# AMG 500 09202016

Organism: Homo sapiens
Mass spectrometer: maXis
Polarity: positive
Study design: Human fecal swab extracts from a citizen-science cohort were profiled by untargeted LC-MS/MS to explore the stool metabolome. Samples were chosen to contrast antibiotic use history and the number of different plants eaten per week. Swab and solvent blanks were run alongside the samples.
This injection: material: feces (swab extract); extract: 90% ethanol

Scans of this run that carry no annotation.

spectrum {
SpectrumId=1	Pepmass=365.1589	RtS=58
Mass Height
365.1569 100
363.1634 99
305.1531 17
345.2121 6
201.1465 5
86.0630 5
108.0528 5
343.8285 4
277.1381 4
82.0277 4
}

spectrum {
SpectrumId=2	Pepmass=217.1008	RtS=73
Mass Height
144.0802 100
91.0507 19
137.0803 14
144.0350 14
114.9868 13
121.0970 13
167.0202 13
198.1015 13
198.1529 11
175.9782 11
}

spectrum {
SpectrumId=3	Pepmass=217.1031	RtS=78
Mass Height
144.0782 100
217.1051 57
145.0845 45
86.0984 26
151.9380 24
100.9699 19
168.0286 19
131.0016 18
194.0210 17
199.1478 16
}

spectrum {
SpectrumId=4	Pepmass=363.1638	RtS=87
Mass Height
363.1625 100
361.1440 11
341.2218 10
167.0064 10
137.8949 8
116.0745 7
217.1331 7
229.8621 7
341.1153 7
133.0520 7
}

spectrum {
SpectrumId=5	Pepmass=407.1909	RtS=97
Mass Height
407.1909 100
349.1860 18
323.1956 13
230.1387 12
120.0825 8
339.2154 6
133.0445 5
326.1539 4
317.0333 4
293.0286 4
}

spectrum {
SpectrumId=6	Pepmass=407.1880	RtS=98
Mass Height
407.1891 100
349.1844 11
239.0932 6
305.1617 6
388.0890 5
339.2170 5
164.1082 5
195.0501 5
196.1348 5
240.1344 5
}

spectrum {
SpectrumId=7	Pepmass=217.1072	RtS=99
Mass Height
217.1052 100
173.0812 32
155.0763 23
174.9744 19
151.9344 18
89.0608 17
174.1932 17
199.0269 15
171.0760 14
192.9482 12
}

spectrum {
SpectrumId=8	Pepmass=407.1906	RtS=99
Mass Height
407.1897 100
339.2240 12
349.1821 12
391.1959 8
371.2186 8
387.0557 8
255.1784 7
276.1469 7
282.0333 7
121.0669 7
}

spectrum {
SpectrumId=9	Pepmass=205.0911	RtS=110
Mass Height
205.0918 100
183.0789 13
163.9364 5
148.0642 4
139.0511 4
197.1698 4
145.0159 3
153.0674 3
188.0671 3
163.0311 3
}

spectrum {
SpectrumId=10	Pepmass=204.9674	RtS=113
Mass Height
183.0806 100
161.0648 80
177.2154 61
103.0450 60
118.9469 57
181.9530 56
188.0759 49
86.0978 47
144.0847 45
174.9859 40
}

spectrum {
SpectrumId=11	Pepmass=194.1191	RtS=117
Mass Height
194.1166 100
135.0444 23
107.0518 14
125.9721 10
166.1216 8
127.0535 7
172.9762 5
}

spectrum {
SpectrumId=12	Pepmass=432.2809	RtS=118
Mass Height
415.2478 100
371.2287 62
89.0593 56
177.1102 54
178.1129 30
134.0923 29
133.0041 25
303.8517 21
430.2690 21
107.0718 20
}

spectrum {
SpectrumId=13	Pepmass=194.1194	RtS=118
Mass Height
194.1176 100
177.1215 18
166.1227 14
122.0986 11
158.0584 10
142.9890 9
125.9645 9
166.9797 8
112.0860 4
}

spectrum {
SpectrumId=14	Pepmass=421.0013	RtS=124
Mass Height
419.0047 100
421.0026 64
238.9808 19
239.9909 14
205.0103 12
355.1910 11
240.9751 10
145.0133 10
86.0944 10
207.1190 10
}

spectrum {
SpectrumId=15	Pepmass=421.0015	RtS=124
Mass Height
419.0057 100
421.0024 57
126.0564 20
363.1592 19
262.1089 16
331.2165 16
238.9878 15
240.9945 15
293.1581 13
367.8713 13
}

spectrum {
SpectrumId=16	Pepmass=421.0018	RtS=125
Mass Height
419.0045 100
421.0025 84
223.0167 38
240.9789 25
375.2137 21
402.2407 15
149.0203 12
357.2104 12
373.1376 12
221.0133 11
}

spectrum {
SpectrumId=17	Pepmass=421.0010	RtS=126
Mass Height
419.0051 100
421.0000 50
238.9850 31
240.9829 19
223.0139 16
335.1570 14
419.1939 13
418.9615 12
221.0209 11
331.2136 11
}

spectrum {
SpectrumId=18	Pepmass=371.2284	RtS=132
Mass Height
89.0612 100
133.0874 95
177.1147 48
371.2330 30
86.0964 13
129.0518 11
101.0610 11
175.0914 10
283.1705 10
127.0930 9
}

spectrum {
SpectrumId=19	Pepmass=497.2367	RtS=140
Mass Height
495.2411 100
497.2360 99
437.2351 18
438.2328 3
}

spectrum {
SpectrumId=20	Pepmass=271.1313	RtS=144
Mass Height
271.1311 100
207.0560 11
251.0804 8
189.0440 8
181.0374 7
163.0258 7
161.0638 6
249.1195 4
227.1049 4
233.0719 3
}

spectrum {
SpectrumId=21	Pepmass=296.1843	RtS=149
Mass Height
89.0601 100
133.0858 51
80.0567 23
102.0685 21
124.0834 19
177.1120 18
90.0615 11
155.0982 10
251.0791 4
120.0793 3
}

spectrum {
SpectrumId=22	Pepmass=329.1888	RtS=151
Mass Height
89.0597 100
133.0855 60
177.1127 34
144.0775 32
166.0923 24
221.1382 9
169.0951 5
102.0671 5
134.0914 5
80.0530 5
}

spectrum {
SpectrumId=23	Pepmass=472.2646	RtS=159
Mass Height
472.2584 100
89.0601 59
133.0859 57
177.1112 23
124.0818 16
144.0790 11
102.0673 11
80.0538 10
155.0990 10
469.2505 9
}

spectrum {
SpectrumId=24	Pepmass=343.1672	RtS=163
Mass Height
343.1667 100
341.1493 14
285.1121 6
183.1483 6
341.2520 5
99.0845 5
327.1039 4
181.0731 4
116.0625 3
341.1900 3
}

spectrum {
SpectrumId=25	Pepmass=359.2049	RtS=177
Mass Height
359.2036 100
86.0964 14
144.0788 12
273.1591 10
215.0849 9
357.1997 9
179.1037 8
99.0442 8
210.1262 8
116.0715 8
}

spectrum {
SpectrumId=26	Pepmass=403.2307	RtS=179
Mass Height
403.2304 100
369.2361 18
401.2474 17
401.2134 16
120.0815 10
98.0953 9
121.1046 9
401.2915 8
323.2408 8
244.1325 8
}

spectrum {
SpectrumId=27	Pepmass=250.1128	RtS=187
Mass Height
182.0512 100
250.1090 62
134.0468 19
194.0468 13
167.0242 12
176.1274 8
149.9950 7
177.1042 7
101.0621 7
135.0485 7
}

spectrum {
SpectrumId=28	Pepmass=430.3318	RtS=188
Mass Height
430.3301 100
133.0673 16
428.3155 12
128.0702 11
85.0659 10
159.1161 9
83.0874 8
411.2959 8
161.1340 8
168.1065 6
}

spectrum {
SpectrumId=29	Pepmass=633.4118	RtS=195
Mass Height
388.2850 100
633.4078 44
246.1332 21
389.2879 19
543.3802 17
200.1302 13
89.0596 10
131.0588 7
412.2883 7
502.3180 7
}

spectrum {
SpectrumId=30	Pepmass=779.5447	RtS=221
Mass Height
371.2586 100
389.2697 68
325.2541 45
391.2838 36
373.2737 28
372.2609 25
355.2633 21
390.2729 20
353.2484 18
147.1173 18
}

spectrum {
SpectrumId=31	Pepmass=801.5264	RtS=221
Mass Height
411.2511 100
412.2541 23
413.2650 18
414.2710 4
}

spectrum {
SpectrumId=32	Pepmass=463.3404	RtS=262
Mass Height
463.3419 100
133.0862 85
93.0702 82
121.1013 73
149.0950 70
445.3329 64
145.0986 63
147.1169 61
89.0610 57
205.1575 55
}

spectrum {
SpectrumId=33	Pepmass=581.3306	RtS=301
Mass Height
581.3307 100
227.2019 74
579.3524 13
521.3079 11
401.2659 10
461.2936 9
228.2029 7
341.2438 5
255.2289 5
109.1029 4
}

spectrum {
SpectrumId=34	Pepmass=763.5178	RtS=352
Mass Height
763.5181 100
761.5032 83
309.2800 10
283.2646 5
284.2657 3
464.2796 2
133.0877 2
89.0611 2
}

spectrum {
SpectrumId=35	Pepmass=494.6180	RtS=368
Mass Height
133.1439 100
81.1034 65
477.5842 48
239.2490 37
474.5740 37
103.0800 30
89.0975 29
95.1285 28
134.1472 28
99.0284 26
}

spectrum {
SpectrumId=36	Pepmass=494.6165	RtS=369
Mass Height
89.0976 100
103.0845 89
133.1429 74
177.1898 57
492.5874 56
81.1038 56
239.2499 52
93.1096 51
95.1282 48
341.4173 44
}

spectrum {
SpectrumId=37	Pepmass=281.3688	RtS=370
Mass Height
81.1073 100
133.1595 90
95.1288 76
193.2444 72
161.2011 67
121.1529 63
119.1349 59
207.2646 48
179.2179 39
109.1482 38
}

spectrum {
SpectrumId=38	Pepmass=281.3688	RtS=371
Mass Height
81.1056 100
109.1482 64
95.1285 56
147.1778 42
105.1150 35
175.2251 30
155.1707 26
135.1736 26
121.1537 24
133.1615 24
}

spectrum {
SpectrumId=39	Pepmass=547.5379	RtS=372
Mass Height
309.3458 100
311.3589 15
310.3481 14
89.0786 9
544.5079 7
133.1153 6
95.1069 5
177.1520 4
83.1041 3
}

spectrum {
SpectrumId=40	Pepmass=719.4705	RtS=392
Mass Height
717.4752 100
719.4711 82
227.2011 75
171.1384 70
311.2947 28
716.4680 7
228.2017 5
659.4666 4
172.1410 4
715.4577 3
}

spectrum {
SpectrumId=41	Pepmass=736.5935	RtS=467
Mass Height
227.2014 100
736.5908 64
357.2805 37
367.3603 28
311.2961 17
359.2959 12
171.1379 11
143.1087 11
228.2054 10
283.2622 9
}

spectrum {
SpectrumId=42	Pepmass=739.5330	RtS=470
Mass Height
739.5344 100
227.2010 14
736.5941 5
171.1392 4
228.2044 4
737.5959 3
283.2656 2
199.1710 2
284.2672 1
367.3621 1
}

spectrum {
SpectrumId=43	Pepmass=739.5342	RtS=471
Mass Height
739.5336 100
227.2029 7
171.1389 4
228.2077 3
172.1411 2
736.5944 2
309.2807 2
283.2612 2
310.2860 1
595.4167 1
}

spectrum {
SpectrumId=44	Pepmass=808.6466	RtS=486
Mass Height
808.6521 100
311.2954 88
171.1382 83
255.2322 71
227.2014 70
312.2983 18
199.1702 10
172.1418 10
228.2056 9
283.2642 8
}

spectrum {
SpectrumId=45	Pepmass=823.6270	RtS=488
Mass Height
227.2014 100
255.2326 98
256.2358 15
228.2052 12
199.1705 10
283.2643 9
311.2952 4
171.1384 4
284.2691 2
}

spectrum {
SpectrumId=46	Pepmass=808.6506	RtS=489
Mass Height
808.6526 100
255.2327 50
227.2017 46
311.2962 16
171.1391 13
256.2353 8
199.1709 8
228.2055 6
283.2629 5
312.2982 4
}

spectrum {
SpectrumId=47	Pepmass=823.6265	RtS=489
Mass Height
255.2329 100
227.2015 99
199.1697 19
283.2643 17
256.2364 16
228.2045 10
284.2667 4
311.2972 3
171.1393 2
}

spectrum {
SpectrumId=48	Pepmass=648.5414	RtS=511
Mass Height
227.2017 100
255.2325 98
228.2054 18
199.1690 13
256.2361 13
283.2639 12
648.5374 10
257.2407 5
453.3219 3
95.0857 3
}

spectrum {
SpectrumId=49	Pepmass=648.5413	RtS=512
Mass Height
255.2322 100
227.2010 93
283.2659 32
199.1691 20
256.2330 16
228.2029 11
648.5426 7
311.2933 6
171.1362 5
284.2639 4
}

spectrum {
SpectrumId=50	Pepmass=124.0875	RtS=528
Mass Height
124.0877 100
95.0871 10
}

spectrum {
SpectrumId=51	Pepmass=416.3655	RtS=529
Mass Height
416.3658 100
151.0759 83
191.1080 21
150.0683 16
152.0808 13
123.0812 8
122.0743 7
177.0934 5
414.3722 4
164.0840 3
}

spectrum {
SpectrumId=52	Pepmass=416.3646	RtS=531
Mass Height
416.3644 100
151.0759 73
150.0679 14
152.0803 11
191.1056 10
177.0936 7
123.0785 6
205.1224 5
122.0717 3
163.1127 3
}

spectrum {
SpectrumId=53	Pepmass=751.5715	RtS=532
Mass Height
751.5716 100
748.6281 10
227.2007 5
749.6337 4
283.2644 4
228.2066 2
310.2822 1
255.2321 1
284.2659 1
311.2934 1
}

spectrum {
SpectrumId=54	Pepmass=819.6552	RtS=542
Mass Height
255.2328 100
283.2639 95
227.2014 29
311.2964 26
256.2365 15
284.2676 15
312.2990 7
228.2055 4
285.2702 2
}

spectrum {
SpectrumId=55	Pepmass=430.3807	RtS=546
Mass Height
430.3810 100
165.0918 91
164.0831 15
163.1131 12
191.1063 7
136.0886 6
166.0938 6
137.0989 5
219.1403 5
177.0929 4
}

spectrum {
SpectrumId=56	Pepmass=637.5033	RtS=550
Mass Height
637.5020 100
283.2629 16
309.2791 14
227.2053 6
357.2822 6
311.2966 4
264.2657 4
310.2833 3
618.6184 2
284.2673 2
}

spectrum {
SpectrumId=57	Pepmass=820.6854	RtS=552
Mass Height
820.6879 100
255.2323 45
309.2801 34
227.2016 31
283.2630 22
311.2927 22
228.2036 8
818.6699 7
284.2671 6
256.2351 6
}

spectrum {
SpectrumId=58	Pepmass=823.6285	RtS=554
Mass Height
823.6313 100
820.6871 30
227.2000 9
821.7033 8
255.2355 6
310.2828 3
228.2009 3
311.2932 2
117.0952 2
309.2820 2
}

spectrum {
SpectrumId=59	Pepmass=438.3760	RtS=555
Mass Height
438.3727 100
98.9846 42
116.9943 10
135.1172 5
121.1082 4
436.3959 4
284.2016 3
176.1282 3
122.0564 3
143.0905 3
}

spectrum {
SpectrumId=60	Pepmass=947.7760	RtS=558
Mass Height
311.2949 100
312.2978 19
283.2664 12
313.2999 2
}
